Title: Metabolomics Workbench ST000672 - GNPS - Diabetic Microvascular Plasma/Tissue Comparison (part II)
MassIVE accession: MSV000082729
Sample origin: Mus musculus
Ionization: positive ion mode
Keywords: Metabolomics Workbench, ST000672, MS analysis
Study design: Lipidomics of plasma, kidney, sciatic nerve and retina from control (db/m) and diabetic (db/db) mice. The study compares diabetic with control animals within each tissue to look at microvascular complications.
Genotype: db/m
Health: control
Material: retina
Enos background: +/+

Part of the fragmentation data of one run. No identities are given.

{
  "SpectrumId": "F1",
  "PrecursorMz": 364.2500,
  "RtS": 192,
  "m_z": [323.225,329.296,347.305,255.258,273.286,253.251,95.085,271.270,327.288,72.095,328.302,254.258,109.104,281.197,201.117,347.186,341.240,57.072,341.222,328.291,110.101,67.060],
  "RelativeIntensity": [999,906,763,155,73,63,56,52,43,42,40,38,37,37,37,34,34,27,27,26,23,23]
}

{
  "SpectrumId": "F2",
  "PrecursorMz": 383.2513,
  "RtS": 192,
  "m_z": [323.226,383.253,341.236],
  "RelativeIntensity": [999,246,31]
}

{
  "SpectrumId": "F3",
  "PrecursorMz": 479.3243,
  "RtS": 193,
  "m_z": [479.326,59.063,88.114,89.117,351.309,419.237,309.198,441.202,419.246,419.221,102.130,60.936],
  "RelativeIntensity": [999,270,266,67,19,15,13,10,10,8,8,6]
}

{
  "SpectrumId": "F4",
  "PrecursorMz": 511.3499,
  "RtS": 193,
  "m_z": [511.348,59.064,493.336,451.274,184.076,407.303,124.127,209.045,389.277,87.101,451.317,81.069],
  "RelativeIntensity": [999,177,63,55,52,38,32,21,19,13,10,9]
}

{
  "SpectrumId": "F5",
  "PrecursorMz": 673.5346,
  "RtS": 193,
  "m_z": [329.244,673.534,613.505,367.285,389.264,399.237,553.204,329.153,400.236,484.369],
  "RelativeIntensity": [999,772,359,235,98,23,22,21,21,20]
}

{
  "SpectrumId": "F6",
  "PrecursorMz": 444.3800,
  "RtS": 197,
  "m_z": [444.380,59.063,324.231,427.308,427.380,311.295,310.208,323.226,315.179,185.118],
  "RelativeIntensity": [999,396,34,23,14,10,10,9,9,8]
}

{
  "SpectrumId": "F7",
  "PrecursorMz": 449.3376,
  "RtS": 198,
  "m_z": [449.338,59.063,376.329,389.294,368.334,366.197],
  "RelativeIntensity": [999,545,57,34,13,13]
}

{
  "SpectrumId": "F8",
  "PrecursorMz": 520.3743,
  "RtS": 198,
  "m_z": [520.379,100.115,55.061,503.304,83.085,102.128],
  "RelativeIntensity": [999,283,32,27,25,6]
}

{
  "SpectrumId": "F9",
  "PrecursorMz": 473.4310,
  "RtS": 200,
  "m_z": [473.431,88.113,413.267,455.378,88.078,414.270,301.142],
  "RelativeIntensity": [999,870,462,37,28,22,18]
}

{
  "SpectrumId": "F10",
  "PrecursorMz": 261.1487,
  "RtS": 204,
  "m_z": [98.977,160.036,99.981,159.031,140.001,141.003,141.012,159.997,158.999,200.970,201.061,201.072,201.100,219.087,201.027,88.113,141.035,54.989,71.952,219.130,202.102],
  "RelativeIntensity": [999,427,413,337,298,232,178,133,126,71,71,71,71,49,47,47,40,37,28,25,24]
}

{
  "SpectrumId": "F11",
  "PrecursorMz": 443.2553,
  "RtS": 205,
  "m_z": [443.252,323.223,383.249,338.984,383.290,382.984,309.219,383.233,88.112,322.941,100.106],
  "RelativeIntensity": [999,313,106,100,94,47,42,24,23,22,12]
}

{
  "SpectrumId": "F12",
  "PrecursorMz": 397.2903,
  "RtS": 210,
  "m_z": [397.293,285.167,173.042,155.031,88.113,276.873,338.973,337.100,296.186,276.944,276.958,323.224,380.307,240.133,216.954,205.093,256.969,235.891,231.091,137.152,380.360,361.301],
  "RelativeIntensity": [999,157,142,94,67,17,16,15,13,12,11,10,10,10,9,9,9,8,8,7,7,7]
}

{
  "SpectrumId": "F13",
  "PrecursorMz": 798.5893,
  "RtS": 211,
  "m_z": [391.284,149.023,798.590,279.160,167.035,261.147,408.308],
  "RelativeIntensity": [999,228,143,87,70,35,27]
}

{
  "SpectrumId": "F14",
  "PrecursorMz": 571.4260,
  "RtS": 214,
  "m_z": [571.428,413.265,562.914,133.085,177.111,89.061,301.141,221.138,547.342,341.338,554.403,265.167,436.772,181.085,428.265,385.366,355.791,386.276],
  "RelativeIntensity": [999,477,233,58,55,37,25,22,18,15,13,12,12,12,11,11,10,10]
}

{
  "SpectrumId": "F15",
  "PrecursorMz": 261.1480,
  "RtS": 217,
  "m_z": [98.976,140.002,160.036,99.979,158.996,159.037,201.018,201.045,88.116,141.039,159.998,201.097,220.126],
  "RelativeIntensity": [999,421,284,277,212,155,155,116,115,97,95,39,20]
}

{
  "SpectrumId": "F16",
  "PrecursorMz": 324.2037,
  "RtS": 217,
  "m_z": [223.105,282.179,241.114,242.253,279.091,282.199,153.078,113.059,223.130,201.047,110.066,289.254],
  "RelativeIntensity": [999,898,465,333,286,216,159,136,128,121,90,73]
}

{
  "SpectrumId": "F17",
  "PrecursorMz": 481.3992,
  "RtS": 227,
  "m_z": [481.399,327.291,88.113,89.116,421.270,169.030,463.312,413.266,257.000,423.317,90.120,464.393],
  "RelativeIntensity": [999,816,540,254,96,60,58,42,30,30,30,22]
}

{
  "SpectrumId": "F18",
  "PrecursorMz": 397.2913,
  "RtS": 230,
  "m_z": [397.294,285.166,173.041,155.033,337.021,209.091,338.962,337.102,277.006,88.117,216.947,337.174,314.182,310.178,310.193,278.150,137.155,216.932,210.093,337.083,74.106,276.947],
  "RelativeIntensity": [999,221,214,136,23,21,19,19,17,17,16,15,15,15,12,10,10,9,9,8,7,7]
}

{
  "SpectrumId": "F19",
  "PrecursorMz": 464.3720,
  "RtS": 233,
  "m_z": [464.378,74.098,423.326,88.113,343.016,171.133,149.014,84.086],
  "RelativeIntensity": [999,463,47,31,21,20,14,10]
}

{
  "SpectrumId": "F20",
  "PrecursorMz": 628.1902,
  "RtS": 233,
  "m_z": [371.103,355.068,628.190,223.065,445.111,267.001,281.051,341.026,429.092,429.076,207.033,445.135,238.158,341.009,611.169,593.161,73.048],
  "RelativeIntensity": [999,968,687,213,182,169,137,132,118,117,112,108,94,86,74,68,40]
}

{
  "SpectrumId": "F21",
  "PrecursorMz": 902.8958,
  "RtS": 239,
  "m_z": [885.367,886.370,767.290,807.321,768.293,902.897,689.243,808.324,649.211],
  "RelativeIntensity": [999,736,95,67,44,41,39,35,31]
}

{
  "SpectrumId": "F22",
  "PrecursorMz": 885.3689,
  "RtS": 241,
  "m_z": [885.363,767.286,807.317,689.239,649.208,729.271,571.161,882.535,119.086,611.191,377.053],
  "RelativeIntensity": [999,156,124,67,54,19,15,14,9,9,5]
}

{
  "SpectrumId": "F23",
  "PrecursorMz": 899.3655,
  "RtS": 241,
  "m_z": [891.374,899.359,890.369,885.377,807.316,885.351,892.392,714.501,892.362,428.284,881.505,767.319,891.304,894.380],
  "RelativeIntensity": [999,812,84,81,74,70,60,49,44,35,29,28,27,21]
}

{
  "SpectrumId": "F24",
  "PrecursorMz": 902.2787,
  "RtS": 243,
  "m_z": [885.363,767.286,807.317,887.314,887.536,887.761,689.239,887.082,649.208,886.611,882.537,888.015,729.271],
  "RelativeIntensity": [999,141,117,94,80,72,62,58,55,52,35,30,25]
}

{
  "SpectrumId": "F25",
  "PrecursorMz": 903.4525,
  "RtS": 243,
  "m_z": [886.367,885.364,887.367,888.768,768.290,808.321,888.327,767.288,690.243,650.212,807.319,689.240,649.208,883.540],
  "RelativeIntensity": [999,281,213,142,129,109,67,62,52,41,37,31,30,24]
}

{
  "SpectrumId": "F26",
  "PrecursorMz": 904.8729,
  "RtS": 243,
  "m_z": [887.372,885.365,888.373,904.870,886.370,769.292,809.325,889.371,768.288,691.241,767.284,808.321],
  "RelativeIntensity": [999,279,202,102,86,72,62,41,34,33,27,22]
}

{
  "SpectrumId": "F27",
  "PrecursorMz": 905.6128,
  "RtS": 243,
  "m_z": [888.373,886.369,885.366,887.372,770.297,810.329,769.294],
  "RelativeIntensity": [999,116,106,54,47,41,29]
}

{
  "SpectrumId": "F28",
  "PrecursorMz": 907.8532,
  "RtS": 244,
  "m_z": [907.848,890.383],
  "RelativeIntensity": [999,112]
}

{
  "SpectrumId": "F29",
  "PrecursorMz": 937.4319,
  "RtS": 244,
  "m_z": [885.368,902.396,937.430,767.287],
  "RelativeIntensity": [999,191,101,65]
}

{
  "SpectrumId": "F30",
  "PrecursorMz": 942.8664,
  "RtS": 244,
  "m_z": [904.339,942.864,885.365,552.413,934.348,767.304,904.830,887.395],
  "RelativeIntensity": [999,623,380,46,46,41,40,23]
}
